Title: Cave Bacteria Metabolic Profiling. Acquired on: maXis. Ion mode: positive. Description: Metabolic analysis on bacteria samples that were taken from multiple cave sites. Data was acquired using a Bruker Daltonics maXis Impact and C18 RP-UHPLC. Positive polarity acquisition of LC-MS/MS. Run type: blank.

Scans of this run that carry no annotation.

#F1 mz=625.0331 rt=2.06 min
Dominant, >70%	622.0275
Major, 30-70%	623.0300
Minor, 10-30%	540.0035
Trace, <10%	393.9679 455.9848 475.9911 477.9875 541.0062 558.0138

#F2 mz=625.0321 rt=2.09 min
Dominant, >70%	622.0284
Major, 30-70%	623.0308
Minor, 10-30%	540.0050
Trace, <10%	393.9684 475.9918 477.9871 541.0079 558.0145

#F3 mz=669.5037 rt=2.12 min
Dominant, >70%	622.0272
Minor, 10-30%	477.9839 623.0270
Trace, <10%	178.0568 231.9579 289.9333 307.7188 325.1743 327.2207 331.2122 359.2502 384.1027 413.4435 423.9288 455.9789 457.9019 539.9964 602.0200 619.9685 621.8011 624.0271 659.9962

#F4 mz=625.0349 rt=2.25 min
Dominant, >70%	622.0281
Major, 30-70%	623.0305
Minor, 10-30%	540.0034
Trace, <10%	393.9681 475.9910 477.9878 541.0054 558.0143

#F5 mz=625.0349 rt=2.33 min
Dominant, >70%	622.0286
Major, 30-70%	623.0299
Minor, 10-30%	540.0045
Trace, <10%	393.9690 475.9919 477.9872 541.0069 558.0135

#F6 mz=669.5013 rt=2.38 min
Dominant, >70%	622.0264
Minor, 10-30%	540.0042 602.0264 622.1025 623.0306 624.0342
Trace, <10%	188.0086 229.9159 247.9361 377.9567 384.9524 416.0013 465.1228 471.0748 475.0393 475.9790 502.8323 558.0129 582.0030 614.2504 619.8694 659.9603

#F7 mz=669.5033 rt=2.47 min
Dominant, >70%	622.0233
Minor, 10-30%	623.0270 624.0314
Trace, <10%	102.0578 103.0078 191.9870 213.8964 228.9165 240.0284 267.9783 297.9439 327.9908 397.0267 413.0073 413.9625 477.9801 538.0346 540.0112 558.0223 602.0272 622.1633 653.4203

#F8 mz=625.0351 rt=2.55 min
Dominant, >70%	622.0280
Major, 30-70%	623.0302
Minor, 10-30%	540.0038
Trace, <10%	393.9684 455.9843 475.9912 477.9879 541.0060 558.0135

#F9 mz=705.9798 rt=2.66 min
Dominant, >70%	644.0087
Major, 30-70%	705.9799
Minor, 10-30%	233.1220 316.8941 350.0128 359.2396 361.9573 371.0138 420.1476 429.3238 450.7714 517.1473 530.1837 537.6980 537.9700 582.0116 602.0223 617.1558 622.0243 644.0934 646.0582 685.9915

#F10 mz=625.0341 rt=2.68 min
Dominant, >70%	622.0286
Major, 30-70%	623.0303
Minor, 10-30%	540.0040
Trace, <10%	393.9694 455.9854 475.9910 477.9877 541.0059 558.0142

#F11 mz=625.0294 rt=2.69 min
Dominant, >70%	622.0283
Major, 30-70%	623.0301
Minor, 10-30%	540.0043
Trace, <10%	393.9687 455.9850 477.9872 558.0141

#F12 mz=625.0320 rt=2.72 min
Dominant, >70%	622.0278
Major, 30-70%	623.0299
Minor, 10-30%	540.0039
Trace, <10%	393.9695 455.9856 477.9871 541.0068 558.0141

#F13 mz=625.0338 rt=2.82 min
Dominant, >70%	622.0281
Major, 30-70%	623.0306
Minor, 10-30%	540.0040
Trace, <10%	393.9688 455.9845 475.9922 477.9879 541.0066 558.0142

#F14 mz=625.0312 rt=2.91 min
Dominant, >70%	622.0280
Major, 30-70%	623.0298
Minor, 10-30%	540.0045
Trace, <10%	393.9695 475.9912 477.9876 541.0075 558.0134

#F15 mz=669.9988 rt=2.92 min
Dominant, >70%	622.0252
Minor, 10-30%	270.9671 540.0000 602.0261 622.0968 623.0242 624.0270 635.3361
Trace, <10%	182.9653 186.0026 231.0838 289.9387 330.9311 341.2400 355.1933 359.2508 385.7992 391.9827 475.0046 475.9712 517.2104 522.9084

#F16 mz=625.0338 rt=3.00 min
Dominant, >70%	622.0280
Major, 30-70%	623.0302
Minor, 10-30%	540.0048
Trace, <10%	393.9688 455.9845 477.9876 541.0057 558.0151

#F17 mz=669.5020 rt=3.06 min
Dominant, >70%	622.0271
Minor, 10-30%	539.9993 623.0270
Trace, <10%	145.0651 158.0638 234.1062 287.7560 292.9615 299.1870 330.9021 349.1280 356.2092 367.0690 413.9811 417.9744 469.0320 477.9927 539.0767 559.0222 582.0125 621.9221 622.1528

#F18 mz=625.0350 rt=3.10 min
Dominant, >70%	622.0283
Major, 30-70%	623.0302
Minor, 10-30%	540.0042
Trace, <10%	393.9689 455.9850 475.9911 477.9874 541.0055 558.0134

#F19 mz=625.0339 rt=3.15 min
Dominant, >70%	622.0281
Major, 30-70%	623.0303
Minor, 10-30%	540.0036
Trace, <10%	393.9698 475.9923 477.9871 541.0080 558.0146

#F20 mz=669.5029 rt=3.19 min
Dominant, >70%	622.0276
Major, 30-70%	623.0284
Minor, 10-30%	417.3692 455.9699 477.9998 540.0133 540.6841
Trace, <10%	120.0798 244.1385 267.0451 287.8912 299.1871 312.0226 358.9871 386.0612 398.0807 440.0821 443.0561 479.0944 602.0298 615.7095 624.1031

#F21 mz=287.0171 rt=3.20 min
Dominant, >70%	108.0437
Major, 30-70%	92.0495 156.0107
Trace, <10%	93.0517 109.0464 120.0634 130.0156 132.0127 157.0117 158.0100 191.9622 285.2196

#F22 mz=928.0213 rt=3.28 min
Dominant, >70%	307.0015
Major, 30-70%	308.0041 308.9994 644.0117
Minor, 10-30%	571.8101 645.0020 737.8242
Trace, <10%	168.1384 280.2962 305.0540 312.0719 326.9440 328.9815 462.9863 466.9897 582.9868 597.8968 644.1448 654.0657 717.0981 730.9776 917.7580

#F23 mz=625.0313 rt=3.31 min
Dominant, >70%	622.0282
Major, 30-70%	623.0306
Minor, 10-30%	540.0037
Trace, <10%	393.9691 455.9852 475.9913 477.9875 541.0061 558.0152

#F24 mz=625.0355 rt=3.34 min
Dominant, >70%	622.0281
Major, 30-70%	623.0296
Minor, 10-30%	540.0044
Trace, <10%	455.9849 475.9907 477.9870 541.0079 558.0146

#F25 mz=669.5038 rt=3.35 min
Dominant, >70%	622.0261
Minor, 10-30%	201.1243 540.0050 623.0282
Trace, <10%	186.0542 210.9963 272.1628 288.0836 301.0709 301.0950 311.0404 351.9529 358.9195 382.0099 397.2247 416.9512 475.9845 498.0302 508.6796 602.0098 622.6194 624.0223

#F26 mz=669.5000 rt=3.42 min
Dominant, >70%	622.0242
Minor, 10-30%	558.0026 623.0272
Trace, <10%	112.0442 116.0711 144.9599 147.9958 153.1102 262.9680 287.9554 335.0917 338.2173 371.0099 373.9639 375.6609 421.6808 428.0190 536.2607 541.0355 543.8735 581.5717 594.3441

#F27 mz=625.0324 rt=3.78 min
Dominant, >70%	622.0283
Major, 30-70%	623.0300
Minor, 10-30%	540.0049
Trace, <10%	393.9686 455.9841 475.9915 477.9879 541.0068 558.0140

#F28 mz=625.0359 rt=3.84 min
Dominant, >70%	622.0281
Major, 30-70%	623.0305
Minor, 10-30%	540.0042
Trace, <10%	393.9690 475.9922 477.9865 541.0071 558.0157

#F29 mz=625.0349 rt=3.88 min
Dominant, >70%	622.0284
Major, 30-70%	623.0304
Minor, 10-30%	540.0048
Trace, <10%	393.9687 477.9876 558.0147

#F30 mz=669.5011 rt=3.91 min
Dominant, >70%	622.0259
Minor, 10-30%	113.0691 159.1204 202.0924 207.1393 226.1162 299.8754 328.2465 330.0966 337.0086 341.2548 359.2565 460.0997 476.9609 477.9955 488.8331 519.2290 540.0057 602.0200 623.0281 639.0042 666.8008

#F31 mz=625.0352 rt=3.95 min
Dominant, >70%	622.0282
Major, 30-70%	623.0306
Minor, 10-30%	540.0042
Trace, <10%	393.9687 455.9869 475.9918 477.9870 541.0068 558.0144

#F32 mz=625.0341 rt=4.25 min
Dominant, >70%	622.0280
Major, 30-70%	623.0310
Minor, 10-30%	540.0041
Trace, <10%	331.9528 393.9690 455.9852 475.9931 477.9880 541.0073 558.0138

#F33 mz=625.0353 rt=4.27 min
Dominant, >70%	622.0285
Major, 30-70%	623.0300
Minor, 10-30%	540.0042
Trace, <10%	393.9680 455.9874 475.9907 477.9871 541.0063 558.0132

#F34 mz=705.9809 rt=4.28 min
Dominant, >70%	644.0078
Minor, 10-30%	122.0900 125.0353 217.1180 224.1418 230.1603 276.1122 292.0548 295.0996 324.1502 326.9621 405.0397 589.8028 592.7222 602.0026 610.2719 611.2690 622.3325 639.5472 648.0023 703.3466 705.9705

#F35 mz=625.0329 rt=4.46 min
Dominant, >70%	622.0282
Major, 30-70%	623.0309
Minor, 10-30%	540.0044
Trace, <10%	331.9518 393.9697 475.9898 477.9877 541.0057 558.0142

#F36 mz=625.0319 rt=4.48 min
Dominant, >70%	622.0283
Major, 30-70%	623.0303
Minor, 10-30%	540.0043
Trace, <10%	393.9698 413.9766 455.9867 477.9878 541.0063 558.0146

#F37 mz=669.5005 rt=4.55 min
Dominant, >70%	622.0278
Minor, 10-30%	91.0520 175.0854 195.0786 203.1507 209.1180 225.0951 269.1315 282.1096 362.0218 374.9852 380.2288 409.8585 416.4117 427.9823 473.1526 583.2845 587.2759 604.0612 620.4244 622.1039 623.0241

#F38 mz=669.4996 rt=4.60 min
Dominant, >70%	622.0255
Minor, 10-30%	120.0886 129.0995 157.1034 165.0623 173.0478 175.1235 184.1100 191.9844 196.9768 230.0730 286.1236 307.0779 326.1396 334.9474 353.9586 404.2242 469.1446 539.9960 568.2465 613.0300 641.5045

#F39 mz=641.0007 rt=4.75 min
Dominant, >70%	602.0176
Major, 30-70%	102.0539 159.1155 164.1163 255.0732 267.1203 271.0493 275.0368 310.9601 322.0603 449.1574 453.2442 459.1498 537.9983 540.9577 543.6564 557.2552 596.2801 597.2755 603.0121 630.9507 637.9973

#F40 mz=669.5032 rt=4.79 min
Dominant, >70%	622.0266
Minor, 10-30%	196.0767 217.1181 235.1205 280.1268 295.0281 373.9700 379.9191 381.1793 403.1938 409.1910 424.9900 433.0142 434.5128 471.0108 473.1703 536.1509 571.7442 602.0379 612.7201 623.0226 659.6448

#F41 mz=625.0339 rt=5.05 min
Dominant, >70%	622.0284
Major, 30-70%	623.0307
Minor, 10-30%	540.0049
Trace, <10%	393.9690 475.9902 477.9878 541.0059 558.0159

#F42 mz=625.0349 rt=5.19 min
Dominant, >70%	622.0284
Major, 30-70%	623.0316
Minor, 10-30%	540.0056
Trace, <10%	393.9692 455.9849 475.9921 477.9878 541.0074 558.0137

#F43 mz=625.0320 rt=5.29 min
Dominant, >70%	622.0280
Major, 30-70%	623.0300
Minor, 10-30%	540.0048
Trace, <10%	393.9679 455.9843 475.9917 477.9877 541.0065 558.0138

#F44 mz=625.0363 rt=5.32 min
Dominant, >70%	622.0285
Major, 30-70%	623.0305
Minor, 10-30%	540.0041
Trace, <10%	393.9688 455.9857 477.9866 541.0083 558.0148

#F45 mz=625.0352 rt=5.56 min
Dominant, >70%	622.0283
Major, 30-70%	623.0303
Minor, 10-30%	540.0048
Trace, <10%	331.9518 393.9692 455.9851 475.9924 477.9869 541.0069 558.0142

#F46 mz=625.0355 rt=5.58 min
Dominant, >70%	622.0284
Major, 30-70%	623.0303
Minor, 10-30%	540.0049
Trace, <10%	393.9685 455.9846 475.9920 477.9875 541.0068 558.0142

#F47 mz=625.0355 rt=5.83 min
Dominant, >70%	622.0287
Major, 30-70%	623.0302
Minor, 10-30%	540.0052
Trace, <10%	393.9698 413.9731 455.9872 475.9920 477.9879 541.0070 558.0148

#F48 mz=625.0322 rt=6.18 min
Dominant, >70%	622.0285
Major, 30-70%	623.0305
Minor, 10-30%	540.0037
Trace, <10%	393.9687 415.9697 455.9857 475.9922 477.9876 541.0078 558.0150

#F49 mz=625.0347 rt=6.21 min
Dominant, >70%	622.0289
Major, 30-70%	623.0305
Minor, 10-30%	540.0048
Trace, <10%	393.9685 455.9871 475.9918 477.9877 541.0064 558.0145

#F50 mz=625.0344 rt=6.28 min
Dominant, >70%	622.0286
Major, 30-70%	623.0305
Minor, 10-30%	540.0043
Trace, <10%	393.9694 415.9695 477.9861 541.0080 558.0136

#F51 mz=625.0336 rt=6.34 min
Dominant, >70%	622.0284
Major, 30-70%	623.0309
Minor, 10-30%	540.0037
Trace, <10%	393.9688 455.9849 475.9915 477.9893 541.0075 558.0143

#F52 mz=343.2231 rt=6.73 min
Dominant, >70%	343.2240
Minor, 10-30%	171.0691 178.0884 180.9681 186.8389
Trace, <10%	93.0604 105.0353 120.9355 169.0394 177.0983 189.8807 201.8611 206.1082 211.1382 246.2244 255.2068 263.9850 280.9061 293.0685 297.2209 323.1531 341.2268

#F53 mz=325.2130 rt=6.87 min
Dominant, >70%	325.2119
Minor, 10-30%	203.1395
Trace, <10%	50.9896 110.0690 117.9570 127.9708 137.0908 159.1306 161.1303 167.1092 171.1132 199.1449 205.0222 209.1153 222.1585 233.1982 237.0845 241.0862 280.1768 285.2738 303.2909 323.2061

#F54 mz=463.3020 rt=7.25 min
Dominant, >70%	463.3000
Minor, 10-30%	81.0798 88.0426 109.9898 137.0071 162.9014 165.0650 199.0944 200.9245 249.1242 288.0402 311.9390 323.2479 346.2394 354.7147 369.1328 371.2020
Trace, <10%	112.0570 277.0051 279.2261 281.9731 287.1197

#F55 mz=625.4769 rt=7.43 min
Dominant, >70%	622.0279
Major, 30-70%	623.0305
Minor, 10-30%	327.2278 540.0048
Trace, <10%	328.2329 393.9704 413.9774 477.9863 541.0090 558.0146 559.0131

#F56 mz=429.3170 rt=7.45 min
Dominant, >70%	429.3168
Minor, 10-30%	128.1171 169.0446 180.9066 208.0618 226.0597 268.0927 271.2131 315.1887 324.3316 325.1428 372.1989
Trace, <10%	137.1328 197.1276 202.0023 244.0614 259.1291 259.2555 317.1495 328.2290 331.1235 383.2976

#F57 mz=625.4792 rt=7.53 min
Dominant, >70%	622.0286
Major, 30-70%	623.0304
Minor, 10-30%	327.2285 540.0043
Trace, <10%	321.2390 331.9529 393.9706 415.9692 455.9867 475.9919 477.9874 541.0042 558.0159

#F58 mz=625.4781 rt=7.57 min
Dominant, >70%	622.0279
Major, 30-70%	623.0309
Minor, 10-30%	327.2290 540.0054
Trace, <10%	321.2368 331.9540 393.9676 413.9755 455.9874 475.9929 477.9877 541.0048 558.0102

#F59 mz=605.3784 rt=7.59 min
Dominant, >70%	327.2277
Minor, 10-30%	301.1381 328.2304
Trace, <10%	93.0719 163.9127 206.1195 212.0287 249.0772 274.9875 286.8371 293.2086 301.2094 302.1433 311.2534 317.2450 321.2354 325.2141 329.2358 335.1251 396.1525 457.3331 590.3444

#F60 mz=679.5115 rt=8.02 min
Dominant, >70%	351.2493
Minor, 10-30%	305.2445 352.2535
Trace, <10%	349.2337 349.2691 350.2736 353.2552

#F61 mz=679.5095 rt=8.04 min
Dominant, >70%	351.2489
Minor, 10-30%	305.2438 352.2516
Trace, <10%	349.2703 353.2542

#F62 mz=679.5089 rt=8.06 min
Dominant, >70%	351.2489
Minor, 10-30%	305.2440 352.2519
Trace, <10%	349.2701 353.2640 677.4807

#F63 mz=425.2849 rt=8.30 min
Dominant, >70%	425.2865
Minor, 10-30%	213.0430
Trace, <10%	105.0720 133.0482 149.0548 152.9950 167.0502 191.0356 202.0871 210.8177 215.0583 224.1660 245.0842 249.0710 259.1692 267.1391 293.1774 301.1397 325.3329 339.9531 358.1938 404.1208
